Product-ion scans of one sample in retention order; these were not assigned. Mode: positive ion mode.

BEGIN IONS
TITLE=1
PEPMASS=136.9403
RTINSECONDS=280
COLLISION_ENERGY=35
119.0356 100
81.0701 94
92.0246 54
67.0546 44
94.0402 40
95.0858 39
91.0545 37
51.9560 35
96.0199 31
75.1005 31
116.1487 31
90.0851 26
65.0002 25
END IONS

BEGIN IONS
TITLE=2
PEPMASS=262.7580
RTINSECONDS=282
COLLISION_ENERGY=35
112.8962 100
114.8935 49
59.0494 11
60.8912 6
162.9918 5
221.1409 5
71.0859 5
76.9921 4
113.9247 4
86.9475 4
213.0026 4
END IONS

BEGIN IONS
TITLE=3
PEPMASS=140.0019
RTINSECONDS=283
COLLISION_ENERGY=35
69.0338 100
123.0240 72
70.9423 70
102.1107 69
93.0452 60
55.0169 58
124.9532 57
133.8443 55
END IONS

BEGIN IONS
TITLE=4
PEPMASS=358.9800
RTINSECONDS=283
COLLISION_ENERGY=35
116.0533 100
358.9813 64
88.0219 45
229.9737 24
59.9905 15
112.8957 10
187.0079 10
128.9567 10
118.1326 9
276.0832 9
84.0810 9
111.0033 8
177.0940 8
203.1644 8
280.2030 8
218.0596 8
196.2079 8
62.0491 7
END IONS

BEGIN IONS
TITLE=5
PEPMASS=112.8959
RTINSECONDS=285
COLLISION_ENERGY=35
112.8963 100
70.0654 20
95.0242 18
98.0014 16
55.0819 15
57.0237 15
END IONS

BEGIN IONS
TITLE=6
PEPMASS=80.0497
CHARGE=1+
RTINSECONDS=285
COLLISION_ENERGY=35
80.0499 100
53.0389 8
END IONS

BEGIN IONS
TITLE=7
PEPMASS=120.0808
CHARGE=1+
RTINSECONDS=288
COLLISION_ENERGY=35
120.0811 100
103.0544 83
95.0494 24
90.9894 19
90.0924 18
END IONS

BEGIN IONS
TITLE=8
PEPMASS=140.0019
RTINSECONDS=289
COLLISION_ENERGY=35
69.0336 100
130.0574 68
80.9989 66
END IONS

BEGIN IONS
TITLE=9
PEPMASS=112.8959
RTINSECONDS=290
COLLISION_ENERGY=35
112.8963 100
95.0245 19
END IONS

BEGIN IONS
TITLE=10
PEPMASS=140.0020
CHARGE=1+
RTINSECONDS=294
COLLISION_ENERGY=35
69.0337 100
126.1089 89
60.9388 84
END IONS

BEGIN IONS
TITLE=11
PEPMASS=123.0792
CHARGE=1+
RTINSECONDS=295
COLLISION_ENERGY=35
80.0499 100
82.0528 42
96.0448 32
END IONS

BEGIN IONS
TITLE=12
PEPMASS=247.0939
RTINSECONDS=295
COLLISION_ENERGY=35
136.0623 100
112.8962 38
114.8934 14
247.0948 12
77.1079 5
57.0092 4
99.9783 4
157.8280 4
128.1583 4
218.0093 4
END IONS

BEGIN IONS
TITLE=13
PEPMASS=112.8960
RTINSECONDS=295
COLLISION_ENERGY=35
112.8962 100
53.0754 9
END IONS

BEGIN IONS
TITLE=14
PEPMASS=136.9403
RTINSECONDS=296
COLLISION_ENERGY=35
119.0354 100
81.0700 61
67.0293 28
END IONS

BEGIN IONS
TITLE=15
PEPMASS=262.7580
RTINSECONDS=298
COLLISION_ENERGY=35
112.8962 100
114.8936 46
59.0494 12
91.0767 5
181.7914 5
98.0221 5
204.8046 5
END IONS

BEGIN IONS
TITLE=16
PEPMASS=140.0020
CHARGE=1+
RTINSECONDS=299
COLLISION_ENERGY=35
69.0338 100
113.3576 42
52.1416 42
99.7864 40
END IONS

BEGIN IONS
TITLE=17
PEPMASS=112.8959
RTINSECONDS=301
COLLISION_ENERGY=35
112.8963 100
84.0810 13
86.0353 11
END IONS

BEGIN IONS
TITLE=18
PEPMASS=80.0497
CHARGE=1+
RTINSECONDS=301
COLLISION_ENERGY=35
80.0499 100
53.0389 8
END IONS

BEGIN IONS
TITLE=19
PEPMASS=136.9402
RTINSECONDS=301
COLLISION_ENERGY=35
119.0355 100
81.0701 68
100.9608 25
END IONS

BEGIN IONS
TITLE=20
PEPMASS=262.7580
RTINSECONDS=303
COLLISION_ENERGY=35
112.8962 100
114.8935 57
59.0493 12
56.9829 5
57.0700 5
223.0673 4
73.8894 4
END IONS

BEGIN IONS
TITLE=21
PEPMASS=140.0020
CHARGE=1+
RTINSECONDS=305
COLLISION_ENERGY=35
69.0337 100
60.7305 78
128.4540 78
53.3746 76
78.1070 73
69.4297 71
86.0766 70
77.4119 70
123.3818 67
88.5413 65
72.8346 63
END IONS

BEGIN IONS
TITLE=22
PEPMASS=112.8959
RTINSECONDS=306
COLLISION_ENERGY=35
112.8963 100
70.0654 16
END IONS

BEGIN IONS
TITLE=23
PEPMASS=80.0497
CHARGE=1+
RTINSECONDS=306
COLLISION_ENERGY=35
80.0499 100
53.0389 10
END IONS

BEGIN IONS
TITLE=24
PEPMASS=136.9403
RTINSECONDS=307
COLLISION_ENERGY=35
119.0356 100
81.0702 62
94.0402 27
91.9079 23
END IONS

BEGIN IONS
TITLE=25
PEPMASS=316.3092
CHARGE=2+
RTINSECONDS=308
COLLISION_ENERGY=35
492.4766 100
58.0655 77
140.1439 33
493.4799 31
316.3103 29
450.4295 11
377.3405 5
436.4142 3
59.0687 3
451.4312 2
131.9682 2
437.4167 2
246.7416 2
63.5584 2
229.1638 2
112.8960 2
226.7610 2
52.7320 2
END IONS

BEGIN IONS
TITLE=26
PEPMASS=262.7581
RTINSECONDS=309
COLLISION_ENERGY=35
112.8962 100
114.8936 49
59.0494 9
104.0794 6
62.0518 4
118.0306 4
217.2733 4
155.8574 4
END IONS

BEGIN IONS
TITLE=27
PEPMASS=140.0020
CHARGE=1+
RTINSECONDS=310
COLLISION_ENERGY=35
69.0338 100
119.5973 91
89.5729 79
58.9286 73
61.7986 69
95.6869 66
70.4620 63
62.3802 61
52.1119 59
END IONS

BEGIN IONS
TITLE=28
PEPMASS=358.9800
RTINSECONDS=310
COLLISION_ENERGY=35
116.0534 100
358.9812 48
88.0220 46
112.8962 26
229.9736 16
114.8937 12
239.1368 10
144.0095 10
64.0449 9
174.1106 9
227.1253 9
222.1942 9
63.0073 8
END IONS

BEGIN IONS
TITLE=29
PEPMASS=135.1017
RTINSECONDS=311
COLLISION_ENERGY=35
59.0494 100
86.0970 89
120.5074 88
52.4922 77
107.3864 76
50.8694 76
95.2738 74
115.8366 74
58.1487 74
104.1555 72
99.4871 70
END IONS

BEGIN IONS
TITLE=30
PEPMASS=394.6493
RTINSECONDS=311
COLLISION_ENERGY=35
112.8962 100
377.2639 75
114.8933 22
149.9993 11
306.0953 8
378.2660 8
179.0574 7
149.9809 7
81.9963 6
145.0287 6
150.0070 6
END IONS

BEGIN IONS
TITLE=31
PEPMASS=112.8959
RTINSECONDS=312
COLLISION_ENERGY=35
112.8962 100
95.0242 15
84.0813 14
104.0530 11
103.1232 10
END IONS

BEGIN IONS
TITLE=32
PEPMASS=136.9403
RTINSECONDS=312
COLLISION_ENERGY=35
119.0355 100
81.0702 86
95.0859 32
88.9044 32
52.9083 31
88.9076 28
END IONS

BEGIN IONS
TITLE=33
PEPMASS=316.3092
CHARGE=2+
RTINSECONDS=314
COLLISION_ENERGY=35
492.4760 100
58.0655 78
140.1438 40
316.3094 24
112.8960 21
136.9407 15
493.4809 15
354.5789 14
275.9009 13
52.2719 13
276.0996 13
90.1679 13
101.4102 12
181.3465 12
87.9275 12
98.3704 12
85.8796 12
273.8263 11
END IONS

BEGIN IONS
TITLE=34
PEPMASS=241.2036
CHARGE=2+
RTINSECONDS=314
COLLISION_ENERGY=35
58.0655 100
342.2651 47
241.2045 38
81.0703 26
123.1173 24
343.2688 11
84.0812 8
98.9758 7
140.1439 5
95.0860 4
67.0546 4
59.0688 3
116.9863 3
79.0546 2
124.1204 2
57.0702 2
464.3746 2
177.0077 2
END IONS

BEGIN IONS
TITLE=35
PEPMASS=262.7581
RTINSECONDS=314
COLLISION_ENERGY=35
112.8962 100
114.8935 41
59.0494 13
60.0527 7
200.0755 5
143.9466 4
75.1066 4
END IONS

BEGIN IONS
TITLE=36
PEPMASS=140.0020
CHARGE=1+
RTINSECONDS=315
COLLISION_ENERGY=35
80.4030 100
117.2278 95
57.5207 93
70.9539 92
123.4165 85
137.5333 81
65.3717 81
END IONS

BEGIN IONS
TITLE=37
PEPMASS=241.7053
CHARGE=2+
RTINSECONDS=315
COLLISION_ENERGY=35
58.0655 100
342.2650 40
123.1173 26
81.0703 26
241.7064 11
343.2688 10
98.9758 8
84.0813 7
140.1439 7
95.0860 5
59.0686 4
67.0544 4
116.9861 3
124.1206 2
82.0734 2
57.0702 2
79.0545 2
142.1590 2
END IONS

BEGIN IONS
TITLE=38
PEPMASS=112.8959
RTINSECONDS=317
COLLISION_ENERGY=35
112.8963 100
95.0245 16
65.9058 16
END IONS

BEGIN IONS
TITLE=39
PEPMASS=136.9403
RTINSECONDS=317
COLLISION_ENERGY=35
119.0355 100
81.0701 44
95.0857 32
61.0526 24
END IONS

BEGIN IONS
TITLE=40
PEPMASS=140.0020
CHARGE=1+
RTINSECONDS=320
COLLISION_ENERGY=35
98.9847 100
69.0338 85
60.8958 49
END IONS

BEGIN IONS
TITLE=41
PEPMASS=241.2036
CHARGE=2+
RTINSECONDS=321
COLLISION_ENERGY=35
98.9758 100
58.0655 54
116.9864 38
241.2039 22
342.2654 22
177.0076 22
123.1172 17
81.0702 13
140.0020 9
219.3838 9
326.9404 8
166.4306 8
306.1678 8
65.7998 8
148.5177 7
336.8687 7
148.0409 7
188.6808 7
END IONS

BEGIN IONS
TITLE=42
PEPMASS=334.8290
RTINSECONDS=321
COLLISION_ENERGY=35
112.8962 100
260.8976 32
94.9296 8
289.9660 5
235.7293 5
187.9465 5
END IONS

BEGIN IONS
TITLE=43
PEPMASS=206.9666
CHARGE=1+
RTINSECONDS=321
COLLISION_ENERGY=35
142.0352 100
119.0191 57
143.0364 49
101.0087 29
123.0779 28
71.0271 23
90.9782 23
54.9320 22
END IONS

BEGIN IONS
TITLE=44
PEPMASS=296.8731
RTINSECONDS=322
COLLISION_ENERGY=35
260.8972 100
116.0533 92
88.0218 56
112.8959 50
222.9411 39
94.9298 38
73.8843 15
230.0268 13
102.9476 13
END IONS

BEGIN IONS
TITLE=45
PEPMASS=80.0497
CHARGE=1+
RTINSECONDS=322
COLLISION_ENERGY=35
80.0499 100
53.0389 8
END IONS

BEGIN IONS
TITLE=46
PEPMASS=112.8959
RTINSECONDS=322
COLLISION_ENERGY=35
112.8962 100
58.9914 23
95.0243 23
END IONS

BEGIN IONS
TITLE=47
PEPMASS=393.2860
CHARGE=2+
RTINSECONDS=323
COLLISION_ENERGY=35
376.2608 100
112.8961 15
302.1882 7
318.8564 4
293.1870 3
292.2032 2
260.8979 2
103.0394 2
377.2639 2
57.0701 1
769.4276 1
583.3602 1
119.8334 1
308.6622 1
111.9849 1
52.5779 1
405.6866 1
287.0234 1
END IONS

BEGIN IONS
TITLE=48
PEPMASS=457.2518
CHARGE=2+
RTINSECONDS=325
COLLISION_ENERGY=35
112.8959 100
114.8936 93
103.0392 92
173.5355 50
210.3604 39
248.1178 39
149.9948 39
52.0466 37
150.0049 36
642.3452 35
149.9758 35
187.0922 34
50.5142 34
150.0133 33
254.0063 33
62.0281 33
194.6944 32
54.2444 32
END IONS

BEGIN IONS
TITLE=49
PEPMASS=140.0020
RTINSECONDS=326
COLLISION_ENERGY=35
69.0337 100
74.0767 43
72.9290 35
END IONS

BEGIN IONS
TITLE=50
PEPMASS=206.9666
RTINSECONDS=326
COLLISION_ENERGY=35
142.0354 100
101.0086 73
119.0192 68
143.0363 38
120.0200 36
102.0095 31
64.8913 25
172.1322 25
150.8479 24
END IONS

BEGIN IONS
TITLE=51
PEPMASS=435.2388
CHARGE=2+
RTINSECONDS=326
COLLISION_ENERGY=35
112.8962 100
103.0392 53
87.0444 26
103.0755 20
59.0607 19
285.2199 18
114.8933 17
91.9709 17
99.5155 17
479.5601 17
72.9073 17
333.0025 17
239.0093 16
748.3411 16
156.2060 16
63.7085 15
105.3711 15
65.9626 15
END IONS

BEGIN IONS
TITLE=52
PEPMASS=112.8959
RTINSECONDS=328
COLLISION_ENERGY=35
112.8963 100
85.6691 16
70.4888 16
96.7953 14
82.9635 12
END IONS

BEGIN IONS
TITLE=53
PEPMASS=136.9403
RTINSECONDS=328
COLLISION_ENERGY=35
119.0358 100
81.0702 85
50.0698 44
END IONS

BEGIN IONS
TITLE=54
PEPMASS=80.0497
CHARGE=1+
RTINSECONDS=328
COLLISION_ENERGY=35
80.0500 100
53.0389 7
END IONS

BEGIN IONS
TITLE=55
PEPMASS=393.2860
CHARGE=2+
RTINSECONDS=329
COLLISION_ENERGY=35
376.2606 100
112.8961 13
302.1872 6
293.1874 5
292.2025 3
209.1289 2
358.2492 2
377.2653 2
275.1760 2
57.0701 2
382.6246 1
218.1289 1
268.6915 1
END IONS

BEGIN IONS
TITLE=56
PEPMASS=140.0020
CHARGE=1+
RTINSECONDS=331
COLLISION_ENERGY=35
69.0337 100
87.1841 94
130.3093 90
107.4739 87
126.6585 80
74.4617 80
135.2093 79
119.3432 76
51.0299 75
82.5812 74
END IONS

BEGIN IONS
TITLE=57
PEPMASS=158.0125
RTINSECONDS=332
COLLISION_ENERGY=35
58.0654 100
72.0811 59
89.1074 35
55.8936 33
END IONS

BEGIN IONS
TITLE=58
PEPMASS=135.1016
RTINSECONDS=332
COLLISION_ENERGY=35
59.0494 100
91.0588 46
70.0653 43
101.0317 42
77.9384 39
END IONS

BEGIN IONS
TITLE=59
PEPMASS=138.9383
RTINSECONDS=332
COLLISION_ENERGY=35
69.0337 100
121.0400 59
65.9755 22
END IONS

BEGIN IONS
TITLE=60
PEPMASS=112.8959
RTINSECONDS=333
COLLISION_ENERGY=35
112.8962 100
84.0809 18
71.1008 13
95.0244 11
END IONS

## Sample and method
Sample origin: Vibrio cholerae
Mass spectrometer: Thermo Fusion Orbitrap
Strain: N16961 background
Method: hilic pos
Material: bacterial cells
Genotype: wild type
Run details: sample source: Bacterial origin
Data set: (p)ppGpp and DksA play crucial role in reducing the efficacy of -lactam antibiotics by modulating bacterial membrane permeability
